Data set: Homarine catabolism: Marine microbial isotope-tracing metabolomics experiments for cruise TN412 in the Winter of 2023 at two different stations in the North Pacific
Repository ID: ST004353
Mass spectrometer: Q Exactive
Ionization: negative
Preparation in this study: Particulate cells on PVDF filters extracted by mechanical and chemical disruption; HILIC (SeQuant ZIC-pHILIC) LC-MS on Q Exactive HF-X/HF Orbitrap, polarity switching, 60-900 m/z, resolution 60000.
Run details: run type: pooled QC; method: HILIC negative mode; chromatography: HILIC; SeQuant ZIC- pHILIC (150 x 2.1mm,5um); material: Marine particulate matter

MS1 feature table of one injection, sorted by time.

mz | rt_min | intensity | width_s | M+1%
71.013 | 0.08 | 3.9e5 | 4 | -
100.039 | 0.08 | 3.8e5 | 4 | -
87.008 | 0.08 | 3.5e5 | 4 | -
165.041 | 0.08 | 3.3e5 | 9 | -
124.015 | 0.08 | 2.8e5 | 4 | -
99.008 | 0.08 | 1.5e5 | 4 | -
119.048 | 0.08 | 1.2e5 | 11 | -
101.023 | 0.08 | 7.5e4 | 5 | -
63.991 | 0.08 | 7.5e4 | 5 | -
138.019 | 0.09 | 1.6e5 | 5 | -
101.982 | 0.09 | 6.5e4 | 3 | -
111.946 | 0.09 | 5.7e4 | 5 | -
206.950 | 0.12 | 1.1e5 | 18 | -
334.896 | 0.14 | 3.7e5 | 16 | -
400.868 | 0.14 | 3.6e5 | 18 | -
347.886 | 0.14 | 8.4e4 | 15 | -
115.003 | 0.14 | 7.8e4 | 8 | -
61.027 | 0.14 | 6.7e4 | 22 | -
138.941 | 0.15 | 4.1e5 | 20 | -
456.835 | 0.15 | 1.3e5 | 16 | -
375.869 | 0.15 | 6.0e4 | 10 | -
562.799 | 0.15 | 5.0e4 | 7 | -
116.958 | 0.17 | 3.9e5 | 26 | -
156.056 | 0.17 | 1.6e5 | 25 | -
146.046 | 0.17 | 8.5e4 | 24 | -
206.911 | 0.17 | 8.2e4 | 17 | -
266.116 | 0.17 | 4.1e4 | 11 | -
170.072 | 0.17 | 4.1e4 | 7 | -
416.842 | 0.19 | 3.2e5 | 15 | -
350.870 | 0.19 | 2.7e5 | 19 | -
144.975 | 0.19 | 2.5e5 | 24 | -
182.931 | 0.19 | 2.2e5 | 26 | -
160.949 | 0.19 | 1.8e5 | 25 | -
178.933 | 0.19 | 1.8e5 | 15 | -
220.887 | 0.19 | 1.6e5 | 22 | -
72.969 | 0.19 | 1.0e5 | 25 | -
522.806 | 0.19 | 8.0e4 | 8 | -
472.808 | 0.19 | 6.9e4 | 12 | -
239.140 | 0.19 | 6.0e4 | 4 | -
310.878 | 0.20 | 4.2e5 | 20 | -
80.011 | 0.20 | 3.8e5 | 38 | -
260.880 | 0.20 | 1.4e5 | 19 | -
64.018 | 0.20 | 7.1e4 | 8 | -
223.074 | 0.20 | 6.8e4 | 26 | -
195.067 | 0.20 | 4.2e4 | 9 | -
173.066 | 0.20 | 4.0e4 | 7 | -
366.844 | 0.22 | 1.2e5 | 8 | -
432.816 | 0.22 | 1.2e5 | 14 | -
628.771 | 0.22 | 7.0e4 | 10 | -
187.081 | 0.22 | 6.1e4 | 26 | -
257.116 | 0.22 | 4.7e4 | 20 | -
424.829 | 0.22 | 4.4e4 | 7 | -
118.957 | 0.22 | 4.2e4 | 15 | -
184.967 | 0.23 | 1.6e5 | 22 | -
326.852 | 0.23 | 1.3e5 | 15 | -
228.089 | 0.23 | 1.2e5 | 20 | -
126.030 | 0.23 | 6.1e4 | 7 | -
226.109 | 0.23 | 5.4e4 | 7 | -
473.283 | 0.23 | 5.1e4 | 7 | -
207.088 | 0.23 | 5.1e4 | 9 | -
154.087 | 0.23 | 4.9e4 | 7 | -
217.073 | 0.23 | 3.9e4 | 7 | -
174.041 | 0.23 | 3.7e4 | 7 | -
188.094 | 0.25 | 1.3e5 | 29 | -
229.084 | 0.25 | 8.7e4 | 14 | -
197.083 | 0.25 | 6.2e4 | 41 | -
272.019 | 0.25 | 5.1e4 | 27 | -
175.098 | 0.25 | 5.0e4 | 10 | -
312.011 | 0.25 | 4.4e4 | 14 | -
103.029 | 0.25 | 4.4e4 | 5 | -
95.024 | 0.26 | 4.3e5 | 14 | -
210.078 | 0.26 | 1.8e5 | 32 | -
204.089 | 0.26 | 1.5e5 | 24 | -
134.059 | 0.26 | 1.3e5 | 14 | -
117.020 | 0.26 | 1.1e5 | 8 | -
152.082 | 0.26 | 6.9e4 | 11 | -
158.055 | 0.26 | 6.4e4 | 20 | -
84.044 | 0.28 | 1.8e5 | 66 | -
123.067 | 0.28 | 1.6e5 | 28 | -
61.003 | 0.28 | 9.3e4 | 6 | -
215.094 | 0.28 | 5.7e4 | 20 | -
192.089 | 0.28 | 5.1e4 | 22 | -
100.003 | 0.28 | 4.5e4 | 8 | -
95.985 | 0.30 | 1.5e5 | 37 | -
145.983 | 0.30 | 1.4e5 | 20 | -
61.998 | 0.30 | 1.1e5 | 22 | -
161.957 | 0.30 | 4.6e4 | 11 | -
213.074 | 0.31 | 1.7e5 | 7 | -
251.105 | 0.31 | 5.7e4 | 33 | -
95.979 | 0.31 | 4.0e4 | 19 | -
240.100 | 0.33 | 4.7e4 | 15 | -
174.078 | 0.34 | 2.3e5 | 43 | -
61.115 | 0.34 | 1.6e5 | 17 | -
139.975 | 0.34 | 1.5e5 | 22 | -
206.046 | 0.34 | 1.1e5 | 17 | -
164.057 | 0.34 | 7.7e4 | 14 | -
61.036 | 0.34 | 5.5e4 | 14 | -
148.070 | 0.34 | 5.3e4 | 20 | -
93.019 | 0.34 | 5.1e4 | 30 | -
215.105 | 0.34 | 4.9e4 | 17 | -
